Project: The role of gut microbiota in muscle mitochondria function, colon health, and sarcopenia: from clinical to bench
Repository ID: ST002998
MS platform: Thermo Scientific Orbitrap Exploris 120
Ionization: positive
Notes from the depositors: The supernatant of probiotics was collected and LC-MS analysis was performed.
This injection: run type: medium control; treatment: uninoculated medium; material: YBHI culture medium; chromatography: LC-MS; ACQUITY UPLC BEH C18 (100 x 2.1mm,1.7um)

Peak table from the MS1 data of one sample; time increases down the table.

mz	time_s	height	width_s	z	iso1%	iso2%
345.9	188	3.4e5	3	-	-	-
476.7	188	3.4e5	4	-	-	-
521.1	188	3.1e5	5	-	-	-
767.7	188	3.0e5	3	-	-	-
765.1	188	2.7e5	5	-	-	-
362.1	188	2.7e5	6	-	-	-
610.8	188	2.7e5	3	-	-	-
450.1	188	2.5e5	8	-	-	-
178.9	188	2.4e6	5	-	-	-
234.0	188	1.7e6	3	-	-	-
96.9	188	6.7e5	3	-	-	-
84.9	188	2.4e5	5	-	-	-
277.0	189	6.5e5	3	-	-	-
156.0	189	6.5e5	4	-	-	-
308.0	189	6.4e5	3	-	-	-
232.1	190	1.5e6	5	-	-	-
270.1	190	1.2e6	4	1	7	-
472.2	190	8.7e5	3	-	-	-
356.2	190	6.4e5	9	-	-	-
473.3	190	6.0e5	3	-	-	-
315.1	190	5.7e5	3	-	-	-
638.7	190	4.0e5	4	1	63	-
267.0	190	3.8e5	4	-	-	-
331.1	190	2.8e5	3	-	-	-
393.1	190	2.6e5	5	-	-	-
504.2	190	3.2e6	2	1	21	15
673.3	190	3.1e6	3	-	-	-
322.2	190	2.9e6	3	-	-	-
750.3	190	2.2e6	3	-	-	-
293.1	190	2.1e6	3	-	-	-
876.4	190	2.1e6	3	1	46	17
635.3	190	2.0e6	3	1	34	-
351.2	190	1.5e6	3	-	-	-
614.3	190	1.5e6	3	1	39	-
437.2	190	1.1e6	5	1	24	-
333.2	190	1.1e6	5	-	-	-
269.2	190	9.8e5	5	-	-	-
324.1	190	9.5e5	4	-	-	-
423.1	190	9.1e5	5	-	-	-
256.2	190	8.9e5	6	-	-	-
